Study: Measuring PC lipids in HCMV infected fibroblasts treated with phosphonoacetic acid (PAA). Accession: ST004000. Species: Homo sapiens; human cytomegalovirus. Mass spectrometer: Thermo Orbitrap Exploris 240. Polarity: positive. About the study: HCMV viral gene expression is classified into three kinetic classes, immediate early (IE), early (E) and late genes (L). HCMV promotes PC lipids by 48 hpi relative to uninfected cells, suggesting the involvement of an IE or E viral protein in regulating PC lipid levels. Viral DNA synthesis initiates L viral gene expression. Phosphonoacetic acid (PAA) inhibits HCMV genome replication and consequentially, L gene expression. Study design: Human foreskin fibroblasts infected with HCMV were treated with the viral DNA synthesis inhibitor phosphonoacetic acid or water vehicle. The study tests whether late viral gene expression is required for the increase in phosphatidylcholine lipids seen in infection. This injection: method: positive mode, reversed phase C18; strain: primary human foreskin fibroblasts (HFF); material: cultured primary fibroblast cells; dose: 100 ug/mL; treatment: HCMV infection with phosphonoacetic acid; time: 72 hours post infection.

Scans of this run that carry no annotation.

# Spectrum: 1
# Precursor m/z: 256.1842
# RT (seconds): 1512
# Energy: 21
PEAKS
63.893 <2>  66.904 <2>  68.913 <2>
98.133 <2>  119.099 <1>  194.009 <12>
231.817 <2>  256.184 <100>

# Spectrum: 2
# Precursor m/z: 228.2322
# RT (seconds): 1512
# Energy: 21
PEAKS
92.075 <6>  167.982 <6>  203.086 <30>
228.232 <100>

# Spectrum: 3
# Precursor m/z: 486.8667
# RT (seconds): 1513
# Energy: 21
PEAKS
88.018 <14>  183.034 <15>  203.086 <100>
303.839 <15>  403.388 <15>

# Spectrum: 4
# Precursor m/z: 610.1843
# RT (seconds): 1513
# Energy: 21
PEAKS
76.110 <9>  141.888 <8>  221.085 <13>
225.879 <8>  229.082 <8>  266.999 <10>
281.052 <11>  309.213 <8>  324.780 <9>
355.070 <85>  400.985 <8>  415.034 <10>
610.183 <100>

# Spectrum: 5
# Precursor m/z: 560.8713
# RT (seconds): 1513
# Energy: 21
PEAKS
130.004 <21>  158.964 <40>  201.043 <18>
203.085 <100>  292.827 <21>  409.352 <24>
424.894 <19>  493.412 <18>  519.003 <20>
560.873 <32>

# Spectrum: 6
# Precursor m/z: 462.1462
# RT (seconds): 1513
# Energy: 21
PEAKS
64.890 <17>  104.085 <17>  203.085 <100>
297.353 <18>  305.997 <18>  330.704 <18>
332.180 <16>  386.126 <18>

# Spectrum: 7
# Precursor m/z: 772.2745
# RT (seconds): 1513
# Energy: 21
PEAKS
111.857 <17>  121.078 <18>  202.066 <34>
203.085 <100>  224.091 <19>  259.991 <19>
331.887 <20>  456.720 <18>  697.864 <21>

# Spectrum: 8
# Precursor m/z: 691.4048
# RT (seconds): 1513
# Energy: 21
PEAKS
82.010 <23>  144.047 <22>  203.085 <100>
220.745 <24>  442.225 <20>  490.928 <21>
680.861 <24>

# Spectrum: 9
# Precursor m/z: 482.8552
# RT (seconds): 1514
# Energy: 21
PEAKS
81.502 <17>  84.455 <18>  93.626 <18>
103.565 <18>  119.508 <16>  167.375 <19>
203.086 <100>  254.165 <18>  340.173 <21>

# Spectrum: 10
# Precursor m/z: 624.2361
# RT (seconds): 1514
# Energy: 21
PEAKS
137.050 <13>  203.086 <100>  221.085 <35>
225.043 <22>  239.095 <19>  295.102 <24>
352.743 <15>  369.122 <19>  487.837 <15>
496.535 <17>  506.947 <17>  519.173 <14>
545.702 <16>  550.460 <15>  616.828 <15>
624.236 <48>

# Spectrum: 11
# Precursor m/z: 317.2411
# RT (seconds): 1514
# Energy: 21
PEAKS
50.035 <32>  50.932 <33>  67.071 <32>
85.030 <28>  101.137 <29>  102.128 <100>
203.069 <32>  215.763 <29>  273.865 <27>
285.222 <35>

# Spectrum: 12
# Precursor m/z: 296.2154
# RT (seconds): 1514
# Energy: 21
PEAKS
53.958 <6>  78.991 <6>  90.977 <11>
92.963 <7>  125.107 <29>  202.078 <27>
207.186 <47>  267.125 <6>  296.215 <100>

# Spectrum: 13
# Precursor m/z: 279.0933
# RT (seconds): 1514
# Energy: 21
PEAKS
80.948 <15>  117.942 <15>  149.023 <97>
154.815 <16>  167.034 <39>  169.146 <12>
202.078 <70>  223.077 <14>  251.069 <16>
270.164 <14>  279.093 <100>

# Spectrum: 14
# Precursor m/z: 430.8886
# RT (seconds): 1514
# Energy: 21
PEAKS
98.984 <23>  158.964 <47>  202.078 <100>
203.085 <20>  288.781 <22>  293.142 <18>
430.888 <22>

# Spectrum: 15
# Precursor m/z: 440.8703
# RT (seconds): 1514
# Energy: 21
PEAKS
69.888 <23>  85.894 <27>  89.925 <21>
113.067 <25>  202.078 <100>  293.175 <21>

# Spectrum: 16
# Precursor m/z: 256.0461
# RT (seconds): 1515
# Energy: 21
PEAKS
87.098 <9>  92.953 <10>  152.036 <9>
194.009 <65>  202.078 <38>  203.084 <14>
256.046 <100>

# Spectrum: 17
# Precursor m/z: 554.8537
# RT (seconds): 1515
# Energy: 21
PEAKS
116.930 <14>  192.213 <16>  202.078 <100>
220.261 <15>  271.212 <18>  325.202 <19>

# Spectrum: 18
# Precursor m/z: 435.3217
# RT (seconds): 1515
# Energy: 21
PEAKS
139.888 <18>  202.078 <100>  203.085 <26>
248.283 <20>  389.911 <16>  405.786 <17>

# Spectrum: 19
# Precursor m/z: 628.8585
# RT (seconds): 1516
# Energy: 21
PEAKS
158.964 <20>  167.561 <19>  202.078 <100>
628.859 <21>

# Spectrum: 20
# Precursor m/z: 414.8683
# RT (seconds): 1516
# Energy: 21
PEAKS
73.065 <16>  80.948 <22>  201.970 <14>
202.078 <100>  370.826 <14>  372.867 <17>

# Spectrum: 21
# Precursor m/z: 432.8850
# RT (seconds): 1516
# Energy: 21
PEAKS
56.005 <18>  61.080 <20>  98.984 <27>
119.035 <19>  124.859 <21>  202.078 <100>
246.043 <20>  246.060 <24>  292.143 <22>
339.302 <19>

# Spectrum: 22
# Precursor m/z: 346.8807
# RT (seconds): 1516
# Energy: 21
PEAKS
55.035 <17>  80.948 <29>  202.078 <100>
203.085 <25>

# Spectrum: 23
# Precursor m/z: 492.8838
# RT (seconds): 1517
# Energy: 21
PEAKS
65.968 <9>  102.128 <55>  139.911 <12>
141.146 <9>  158.964 <45>  203.085 <100>
284.148 <11>  492.885 <23>

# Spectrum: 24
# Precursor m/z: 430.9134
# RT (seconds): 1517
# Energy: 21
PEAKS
87.955 <14>  98.984 <20>  158.964 <40>
203.085 <100>  208.953 <13>  411.724 <13>

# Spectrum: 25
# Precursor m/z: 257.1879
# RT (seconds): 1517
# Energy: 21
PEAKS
203.085 <73>  257.188 <100>

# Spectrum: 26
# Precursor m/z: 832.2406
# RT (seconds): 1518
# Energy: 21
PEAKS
139.947 <6>  142.019 <6>  149.045 <6>
187.923 <6>  203.086 <47>  221.084 <6>
225.044 <5>  239.096 <15>  281.051 <7>
299.062 <19>  355.069 <50>  415.038 <6>
429.087 <7>  628.534 <6>  656.576 <6>
792.023 <7>  832.240 <100>

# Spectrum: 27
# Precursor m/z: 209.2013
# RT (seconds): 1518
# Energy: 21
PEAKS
60.976 <2>  135.117 <2>  147.013 <2>
203.085 <20>  209.201 <100>

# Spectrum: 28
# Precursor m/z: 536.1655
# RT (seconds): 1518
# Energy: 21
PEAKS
68.071 <32>  76.085 <34>  109.102 <34>
200.870 <39>  228.904 <39>  266.061 <36>
281.052 <42>  287.895 <40>  299.061 <80>
360.673 <38>  536.164 <100>

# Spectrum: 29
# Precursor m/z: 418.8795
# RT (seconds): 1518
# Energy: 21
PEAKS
50.421 <100>  53.455 <96>  56.908 <90>
65.335 <85>  84.120 <98>  113.277 <79>
207.616 <93>  300.384 <98>

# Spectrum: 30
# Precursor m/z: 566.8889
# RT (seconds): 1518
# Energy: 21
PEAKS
87.109 <12>  203.086 <100>  353.152 <12>
504.988 <12>
